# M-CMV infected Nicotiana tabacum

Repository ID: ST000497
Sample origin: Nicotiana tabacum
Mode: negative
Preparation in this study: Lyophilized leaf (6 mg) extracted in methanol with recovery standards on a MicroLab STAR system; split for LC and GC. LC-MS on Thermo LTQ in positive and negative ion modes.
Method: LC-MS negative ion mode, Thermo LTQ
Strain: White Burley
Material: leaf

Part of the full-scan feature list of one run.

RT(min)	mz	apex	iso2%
4.17	417.2	1.0e3	-
4.18	154.3	6.0e3	-
4.18	153.1	3.8e3	-
4.18	297.3	3.2e3	-
4.18	365.2	3.2e3	-
4.18	542.4	1.3e3	-
4.18	296.3	1.2e3	-
4.18	944.1	1.2e3	-
4.18	721.5	1.1e3	-
4.18	513.1	1.0e3	-
4.19	541.4	2.0e3	-
4.19	425.2	1.1e3	-
4.19	731.1	1.1e3	-
4.19	652.5	9.1e2	-
4.19	383.1	9.0e2	-
4.19	692.2	9.0e2	-
4.20	144.3	6.0e3	-
4.20	323.2	4.2e3	-
4.20	804.3	2.4e3	-
4.20	801.2	1.9e3	-
4.20	405.2	1.6e3	-
4.20	493.2	1.0e3	-
4.20	822.5	3.6e3	-
4.20	447.1	1.9e3	-
4.20	668.7	1.8e3	-
4.20	824.4	1.7e3	-
4.20	275.1	1.2e3	-
4.20	388.6	1.2e3	-
4.20	489.2	1.0e3	-
4.20	266.7	1.0e3	-
4.20	566.6	9.5e2	-
4.20	516.4	9.0e2	-
4.21	803.4	3.1e3	-
4.21	585.0	1.8e3	-
4.21	623.4	1.2e3	-
4.21	455.2	9.3e2	-
4.22	228.7	3.8e3	-
4.22	203.1	3.2e3	-
4.22	265.1	1.5e3	-
4.22	503.5	1.0e3	-
4.23	321.2	6.5e3	-
4.23	447.4	1.4e3	-
4.23	401.4	1.1e3	-
4.23	717.2	1.0e3	-
4.23	231.0	9.9e2	-
4.23	429.2	9.8e2	-
4.23	469.4	9.6e2	-
4.23	467.3	3.0e3	-
4.23	357.0	1.5e3	-
4.23	376.3	1.2e3	-
4.23	768.6	1.2e3	-
4.23	319.5	8.9e2	-
4.24	250.5	3.3e3	-
4.24	433.2	2.3e3	-
4.24	421.3	1.3e3	-
4.24	333.3	1.3e3	-
4.24	625.4	1.2e3	-
4.25	833.4	1.9e3	-
4.25	395.2	1.5e3	-
4.25	683.4	1.3e3	-
4.25	366.4	1.1e3	-
4.25	675.4	8.8e2	-
4.26	403.4	3.1e3	24
4.26	415.2	1.5e3	-
4.26	698.7	1.0e3	-
4.27	173.1	6.8e3	-
4.27	341.2	2.7e3	-
4.27	435.4	2.2e3	-
4.27	236.4	1.7e3	-
4.27	567.2	1.2e3	-
4.27	264.8	9.3e2	-
4.27	807.3	3.4e3	-
4.27	325.3	2.5e3	-
4.27	314.8	1.7e3	-
4.27	697.3	1.0e3	-
4.27	419.3	9.8e2	-
4.27	411.3	9.5e2	-
4.27	843.3	9.2e2	-
4.28	587.1	1.7e3	-
4.28	689.4	1.2e3	-
4.28	573.2	1.0e3	-
4.28	616.4	1.0e3	-
4.28	825.3	9.7e2	-
4.29	329.2	5.6e3	-
4.29	551.0	4.9e3	18
4.29	215.0	1.8e3	-
4.30	618.5	5.7e3	14
4.30	399.2	4.3e3	-
4.30	321.2	3.6e3	-
4.30	541.3	2.7e3	-
4.30	501.3	2.2e3	-
4.31	967.4	2.6e3	-
4.31	485.1	2.5e3	-
4.31	770.5	2.0e3	-
4.31	451.4	1.9e3	-
4.31	456.9	1.5e3	-
4.31	409.3	1.4e3	-
4.31	683.7	1.1e3	-
4.31	285.2	1.0e3	-
4.31	335.4	9.0e2	-
4.31	349.2	2.1e3	-
4.31	695.2	1.6e3	-
4.31	808.4	1.5e3	-
4.31	236.7	1.4e3	-
4.32	395.2	1.5e3	-
4.32	356.5	1.4e3	-
4.32	272.7	1.3e3	-
4.32	815.6	1.1e3	-
4.32	816.6	1.0e3	-
4.32	343.2	9.8e2	-
4.32	287.2	9.3e2	-
4.32	261.1	8.9e2	-
4.33	669.6	1.3e3	-
4.33	456.6	1.3e3	-
4.33	559.5	1.1e3	-
4.33	282.3	9.6e2	-
4.33	580.4	8.9e2	-
4.34	471.2	1.6e3	-
4.34	382.4	1.3e3	-
4.35	383.0	4.6e3	-
4.35	660.5	3.9e3	-
4.35	662.4	1.9e3	-
4.35	449.1	1.3e3	-
4.35	443.0	1.3e3	-
4.35	537.2	1.3e3	-
4.35	245.0	1.0e3	-
4.35	309.1	9.9e2	-
4.36	257.1	2.2e3	-
4.36	585.2	1.7e3	-
4.36	236.3	9.4e2	-
4.36	688.5	9.4e2	-
4.36	435.5	4.0e3	23
4.36	669.2	1.5e3	-
4.36	445.2	1.4e3	-
4.37	254.5	3.2e3	-
4.37	835.4	2.8e3	-
4.37	668.3	1.4e3	-
4.37	374.3	9.0e2	-
4.38	371.2	2.8e3	-
4.38	817.7	1.7e3	-
4.38	373.2	1.7e3	-
4.38	761.5	1.1e3	-
4.39	399.3	4.4e3	-
4.39	520.5	1.1e3	-
4.39	609.4	1.1e3	-
4.39	478.9	9.0e2	-
4.40	434.8	1.8e3	-
4.40	601.3	1.1e3	-
4.40	588.2	1.1e3	-
4.40	412.3	9.7e2	-
4.40	351.2	5.6e3	-
4.40	535.1	3.8e3	-
4.40	365.2	3.8e3	-
4.40	413.1	3.7e3	-
4.40	409.4	2.7e3	-
4.40	618.5	2.4e3	-
4.40	457.0	1.9e3	-
4.40	367.2	1.8e3	-
4.40	681.3	1.6e3	-
4.40	194.1	9.6e2	-
4.40	753.6	9.0e2	-
4.41	669.5	4.1e3	-
4.42	453.4	3.7e3	-
4.42	819.4	2.4e3	-
4.42	841.3	1.6e3	-
4.42	863.7	1.5e3	-
4.42	642.5	1.4e3	-
4.42	503.1	1.0e3	-
4.42	663.4	1.0e3	-
4.43	825.4	7.0e3	22
4.43	401.1	4.5e3	-
4.43	401.9	3.5e3	-
4.43	847.2	2.3e3	29
4.43	863.2	1.7e3	-
4.43	425.3	1.6e3	-
4.43	664.5	9.9e2	-
4.43	469.0	9.5e2	-
4.44	499.4	4.9e3	-
4.44	715.2	3.3e3	-
4.44	645.4	2.9e3	-
4.44	543.4	1.4e3	-
4.44	220.4	1.0e3	-
4.44	327.4	3.9e3	-
4.44	309.3	3.3e3	-
4.44	569.1	3.2e3	-
4.44	714.8	2.4e3	-
4.44	397.2	1.6e3	-
4.44	515.4	1.0e3	-
4.44	391.2	9.9e2	-
4.44	398.3	8.8e2	-
4.45	517.4	3.0e3	-
4.45	328.6	2.6e3	-
4.45	465.3	2.0e3	-
4.45	531.4	1.7e3	-
4.45	232.1	1.5e3	-
4.45	586.6	1.4e3	-
4.45	390.6	1.2e3	-
4.45	660.4	1.1e3	-
4.45	282.6	1.0e3	-
4.45	140.1	9.4e2	-
